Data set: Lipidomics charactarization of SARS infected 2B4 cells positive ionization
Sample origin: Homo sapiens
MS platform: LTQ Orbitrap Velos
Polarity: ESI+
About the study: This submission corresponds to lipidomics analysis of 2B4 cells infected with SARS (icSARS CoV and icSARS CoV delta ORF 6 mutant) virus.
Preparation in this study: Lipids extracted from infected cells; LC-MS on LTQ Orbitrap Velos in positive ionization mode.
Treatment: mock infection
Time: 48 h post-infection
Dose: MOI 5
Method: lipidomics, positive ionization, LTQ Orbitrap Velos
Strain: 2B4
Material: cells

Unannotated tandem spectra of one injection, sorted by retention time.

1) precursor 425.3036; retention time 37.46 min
large [20-100%]: 203.1120, 257.0977, 313.1547, 369.2264 | medium [5-20%]: 175.1239, 233.1844 | small [0-5%]: 165.0793, 204.1112, 205.1215, 221.1003, 243.0981, 247.1602, 368.2546, 369.9000, 397.3295, 407.3039

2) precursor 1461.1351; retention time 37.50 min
large [20-100%]: 703.6469, 758.6555, 941.6908 | medium [5-20%]: 729.7010, 772.6358, 915.7163 | small [0-5%]: 717.6521, 728.6520, 732.5789, 754.6985, 755.6268, 942.4055

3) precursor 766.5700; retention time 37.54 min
large [20-100%]: 184.0220 | medium [5-20%]: 185.0235, 525.3685, 625.5447 | small [0-5%]: 186.0335, 524.3996, 526.3366, 624.5871, 707.5743

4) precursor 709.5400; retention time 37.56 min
large [20-100%]: 184.0730, 185.0767, 186.0774 | small [0-5%]: 187.0809

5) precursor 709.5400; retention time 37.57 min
large [20-100%]: 184.0454, 185.0058, 186.0211 | medium [5-20%]: 187.0115 | small [0-5%]: 625.4343, 653.5237

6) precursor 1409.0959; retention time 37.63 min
large [20-100%]: 703.6221, 706.5740, 889.6429 | medium [5-20%]: 720.5291 | small [0-5%]: 676.6223, 677.6534, 685.6874, 704.7010, 717.6661, 732.6135, 733.6882

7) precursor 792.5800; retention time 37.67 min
large [20-100%]: 184.0157, 607.6024 | medium [5-20%]: 184.9911, 606.6203, 651.6628, 733.5084 | small [0-5%]: 186.0084, 524.4428, 525.3561, 526.3863, 605.6051, 623.5410

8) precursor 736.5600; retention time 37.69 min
large [20-100%]: 184.0730, 185.0767, 186.0774 | medium [5-20%]: 187.0808

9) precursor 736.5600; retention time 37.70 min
large [20-100%]: 184.0211, 185.0148, 186.0377 | medium [5-20%]: 187.0260 | small [0-5%]: 188.0302, 595.5119, 677.4970

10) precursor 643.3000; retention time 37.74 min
large [20-100%]: 267.2190, 626.2526 | medium [5-20%]: 268.3031, 269.2989, 340.0595, 342.0107 | small [0-5%]: 249.2636, 341.0522, 586.5544

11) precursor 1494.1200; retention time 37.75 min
large [20-100%]: 184.0730, 185.0765 | medium [5-20%]: 186.0769

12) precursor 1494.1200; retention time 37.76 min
large [20-100%]: 732.6710, 733.6129, 734.6356, 735.6023, 759.6391, 760.6165, 761.6561, 762.6588 | medium [5-20%]: 736.5912, 747.7317, 748.7073, 749.7621, 758.6428, 773.7921, 774.7255, 775.7205, 776.6917, 790.7466, 943.7738, 974.9075, 1435.2716 | small [0-5%]: 764.6720, 791.7365, 916.6957, 918.6632, 942.9183, 944.7706, 973.7397

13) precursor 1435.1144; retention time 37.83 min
large [20-100%]: 703.6223, 732.5674, 915.6454 | medium [5-20%]: 746.6084 | small [0-5%]: 717.5930, 733.3606

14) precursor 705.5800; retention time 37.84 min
large [20-100%]: 184.0274, 184.9970 | medium [5-20%]: 186.0407, 687.6610

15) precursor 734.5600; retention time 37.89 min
large [20-100%]: 184.0704, 185.0698 | medium [5-20%]: 186.0315

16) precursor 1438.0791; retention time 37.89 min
large [20-100%]: 706.5814, 732.6361 | medium [5-20%]: 707.3088, 720.6296, 746.6770, 889.6768, 1379.1733 | small [0-5%]: 733.5778, 734.6864, 915.7074, 916.7848, 917.8197

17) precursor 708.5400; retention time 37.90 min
large [20-100%]: 184.0730, 185.0768 | medium [5-20%]: 186.0774 | small [0-5%]: 124.9997

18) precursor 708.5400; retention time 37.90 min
large [20-100%]: 184.0342, 185.0352 | medium [5-20%]: 186.0256

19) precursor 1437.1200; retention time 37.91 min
large [20-100%]: 678.6398, 703.6838, 704.7188, 705.5969, 732.6028, 733.6503, 734.5955, 759.6300, 915.7151, 916.7334, 917.7552 | medium [5-20%]: 679.6486, 719.6987, 730.4844, 746.5835, 758.6537, 856.6378, 888.6437, 891.6428, 1378.2614 | small [0-5%]: 707.7092, 717.7196, 747.4518, 772.5527, 836.9502, 857.5791, 862.7694, 942.7622

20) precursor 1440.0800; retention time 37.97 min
large [20-100%]: 706.6144, 707.6064, 708.6056, 732.6210, 733.6322, 734.6420 | medium [5-20%]: 720.5830, 721.5922, 722.6062, 746.7126, 747.6000, 748.7059, 916.7537, 917.7363, 1381.1633 | small [0-5%]: 889.6995, 890.8120, 891.7870, 918.7223

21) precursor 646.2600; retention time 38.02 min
large [20-100%]: 281.2681, 589.5864, 590.5259, 610.8544, 627.6577, 628.4692, 629.4689 | medium [5-20%]: 184.1441, 267.3271, 269.2566, 283.2408, 308.2337, 309.2335, 336.3097, 339.2689, 341.4019, 343.1277, 344.0413, 362.3889, 364.3990, 503.6920, 504.5740, 511.4142, 548.6989, 571.4906, 601.5948, 637.3304, 638.0653

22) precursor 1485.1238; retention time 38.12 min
large [20-100%]: 703.6121, 782.6450, 965.7098 | medium [5-20%]: 732.5940, 733.7078, 752.6552, 753.7007, 796.6595 | small [0-5%]: 685.6936, 702.6918, 704.3319, 717.6440, 783.6610, 906.7355, 966.5173

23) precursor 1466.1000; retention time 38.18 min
large [20-100%]: 732.6300, 733.6163, 734.6157 | medium [5-20%]: 746.5912, 747.6236, 748.6743, 916.6823, 1407.1265 | small [0-5%]: 706.6860, 707.6509, 735.3377, 758.6348, 759.6680, 760.7141, 915.7354, 917.7039

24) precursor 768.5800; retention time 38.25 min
large [20-100%]: 184.0277, 185.0181 | medium [5-20%]: 186.0275, 627.5657

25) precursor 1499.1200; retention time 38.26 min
large [20-100%]: 732.6189, 733.6075, 766.6246, 767.6211 | medium [5-20%]: 746.6406, 747.7050, 780.7256, 781.7025, 916.7655, 1440.1880 | small [0-5%]: 716.6372, 717.6969, 734.7745, 758.6694, 765.6598, 782.5603, 783.7710, 792.7722, 793.7062, 915.6888, 950.7837

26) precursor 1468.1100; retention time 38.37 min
large [20-100%]: 732.6250, 733.5718, 734.6205, 735.6125, 736.6055 | medium [5-20%]: 707.6284, 708.8090, 709.6577, 747.7467, 748.6962, 749.6320, 750.7405, 760.6807, 761.7189, 918.7393, 1409.2545 | small [0-5%]: 737.5260, 746.7460, 758.4772, 759.6231, 762.7078, 764.6422, 766.7017, 819.8097, 915.7975, 916.8243, 917.6672, 919.8979

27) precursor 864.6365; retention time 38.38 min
large [20-100%]: 184.0731, 284.2947, 522.5235 | medium [5-20%]: 266.2833, 302.3059 | small [0-5%]: 133.0861, 173.9757, 177.8747, 185.0772, 187.0503, 236.8497, 243.7626, 256.2619, 263.2175, 356.9208, 540.5400, 564.1482, 617.2267, 766.9083, 799.4731

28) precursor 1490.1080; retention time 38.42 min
large [20-100%]: 732.5677, 758.5986 | medium [5-20%]: 746.6012, 772.6179, 915.7429, 941.7520, 1431.0859 | small [0-5%]: 706.6828, 733.4135, 783.6019

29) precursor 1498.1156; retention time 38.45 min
large [20-100%]: 732.6198, 766.6415 | medium [5-20%]: 746.6453, 780.6656, 792.6847, 1439.1733 | small [0-5%]: 716.6162, 733.6750, 740.7289, 765.6656, 782.7802, 915.7900, 949.8466

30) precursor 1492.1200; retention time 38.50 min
large [20-100%]: 732.6063, 733.6138, 734.5948, 758.6195, 759.6230, 760.6418 | medium [5-20%]: 746.6793, 747.7444, 748.6534, 772.7141, 773.7039, 774.7097, 917.8002, 942.6776, 1433.2563 | small [0-5%]: 916.7021, 941.8293, 943.6432

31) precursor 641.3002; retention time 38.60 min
large [20-100%]: 267.1956, 339.9816, 624.2171 | small [0-5%]: 249.2013, 584.3993, 585.4161, 622.4689

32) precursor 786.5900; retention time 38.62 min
large [20-100%]: 184.0730, 185.0767 | medium [5-20%]: 186.0775 | small [0-5%]: 124.9996

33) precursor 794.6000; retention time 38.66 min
large [20-100%]: 184.0517, 185.0285 | medium [5-20%]: 186.0396, 651.6715, 653.6118 | small [0-5%]: 652.6556

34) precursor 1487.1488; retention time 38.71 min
large [20-100%]: 705.6605, 782.6437, 965.7166 | medium [5-20%]: 783.4984, 784.6244, 796.6675, 967.7085 | small [0-5%]: 703.7009, 704.7702, 719.6891, 728.7280, 729.6345, 755.6555, 758.6863, 966.7075, 1428.1479

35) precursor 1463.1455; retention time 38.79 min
large [20-100%]: 705.6672, 758.6331, 941.7113 | medium [5-20%]: 772.6784 | small [0-5%]: 759.6240, 888.7379, 942.7155

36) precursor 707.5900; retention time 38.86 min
large [20-100%]: 184.0294, 185.0339 | medium [5-20%]: 186.0713, 689.6396

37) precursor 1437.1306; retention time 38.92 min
large [20-100%]: 705.6596, 732.6265, 915.6772 | medium [5-20%]: 746.6963 | small [0-5%]: 719.6264, 888.8046, 916.6451, 1378.1461

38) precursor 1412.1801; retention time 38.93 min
large [20-100%]: 705.6552, 706.6522, 707.6534, 889.7443, 890.7448 | medium [5-20%]: 888.8562 | small [0-5%]: 719.6274, 720.7141, 721.7311

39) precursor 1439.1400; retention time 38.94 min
large [20-100%]: 705.6406, 706.6315, 707.6309, 732.6035, 733.5911, 734.5992, 915.7251, 916.6954, 917.6910 | medium [5-20%]: 720.7107, 746.6501, 747.7029, 1380.1709 | small [0-5%]: 721.6909, 748.7231, 836.7672, 857.7466, 889.8070, 890.8440

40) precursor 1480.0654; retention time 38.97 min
large [20-100%]: 720.7126, 721.6118, 722.6534, 758.6320, 759.6572, 760.6411 | medium [5-20%]: 733.6549, 734.6486, 735.6222, 746.6533, 747.6643, 748.6893, 772.7761, 773.6865, 943.9116, 1421.0645 | small [0-5%]: 714.7213, 723.5671, 732.6624, 736.6616, 761.8033, 766.8783, 774.8081, 844.7908, 845.7860, 904.8173, 905.6942, 942.7369

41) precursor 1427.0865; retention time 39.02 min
large [20-100%]: 705.6777, 706.6874, 707.6504, 720.6796, 721.6584, 904.7351, 905.7351 | medium [5-20%]: 722.7336, 734.6444, 903.6833 | small [0-5%]: 708.4690, 733.8262, 735.5211, 736.6078, 831.7196, 889.6904, 890.9427

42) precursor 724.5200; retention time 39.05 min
large [20-100%]: 360.2778, 361.2538, 364.2771, 365.2636, 366.2591, 706.5743 | medium [5-20%]: 359.2629, 583.5467, 668.3984 | small [0-5%]: 266.2619, 267.2357, 648.4720

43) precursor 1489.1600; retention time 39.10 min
large [20-100%]: 705.6372, 784.6484, 967.7324 | medium [5-20%]: 783.9862, 798.7108, 966.7499 | small [0-5%]: 706.6544, 719.7128, 782.7618, 785.5133, 887.8844, 965.7446

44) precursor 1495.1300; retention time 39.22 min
large [20-100%]: 705.6742, 790.6578, 973.7068 | medium [5-20%]: 804.6520 | small [0-5%]: 719.7886, 733.6462, 734.6724, 735.6235, 736.7015, 737.7079, 758.6868, 759.7631, 761.7739, 762.7590, 791.8827, 1436.2363

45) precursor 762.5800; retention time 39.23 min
large [20-100%]: 184.0732 | medium [5-20%]: 185.0768, 186.0776 | small [0-5%]: 187.0809, 621.4841

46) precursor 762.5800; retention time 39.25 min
large [20-100%]: 184.0422, 577.5764 | medium [5-20%]: 185.0251, 186.0339, 621.5331, 719.5135 | small [0-5%]: 187.0077, 309.2362, 607.5580, 744.6491

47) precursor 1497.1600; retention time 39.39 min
large [20-100%]: 705.7312, 706.6652, 707.6877, 790.6633, 791.6564, 792.6782, 973.8474, 974.7656, 975.7443 | medium [5-20%]: 804.6564, 805.6665, 806.7797, 1438.1799 | small [0-5%]: 687.7347, 719.7640, 720.7162, 732.6794, 733.7205, 764.7336, 888.8083

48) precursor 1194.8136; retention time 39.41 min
large [20-100%]: 563.2733, 619.3320, 675.3964, 729.3021, 731.4647, 785.3123, 841.3506, 897.4001 | medium [5-20%]: 787.6476, 843.5825, 899.6428, 953.5013 | small [0-5%]: 732.2611, 786.0366, 842.0319

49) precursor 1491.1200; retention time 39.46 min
large [20-100%]: 706.7535, 707.7213, 732.6152, 733.6194, 758.6436, 759.7002, 784.7375, 785.7455, 786.6497, 967.7863, 968.7037, 969.7765 | medium [5-20%]: 705.7069, 746.7638, 747.7790, 772.6013, 773.6865, 799.7046, 800.7659, 915.7662, 916.7159, 942.8954, 1432.3646 | small [0-5%]: 734.6750, 787.4904, 798.7229, 883.3127, 941.7089

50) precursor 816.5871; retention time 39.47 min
large [20-100%]: 184.0532 | medium [5-20%]: 550.3875, 631.6467, 675.5895 | small [0-5%]: 184.8656, 506.3815, 756.5837

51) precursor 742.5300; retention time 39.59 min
large [20-100%]: 601.5396 | medium [5-20%]: 184.0154, 599.5862, 600.6214, 683.5181 | small [0-5%]: 602.2139
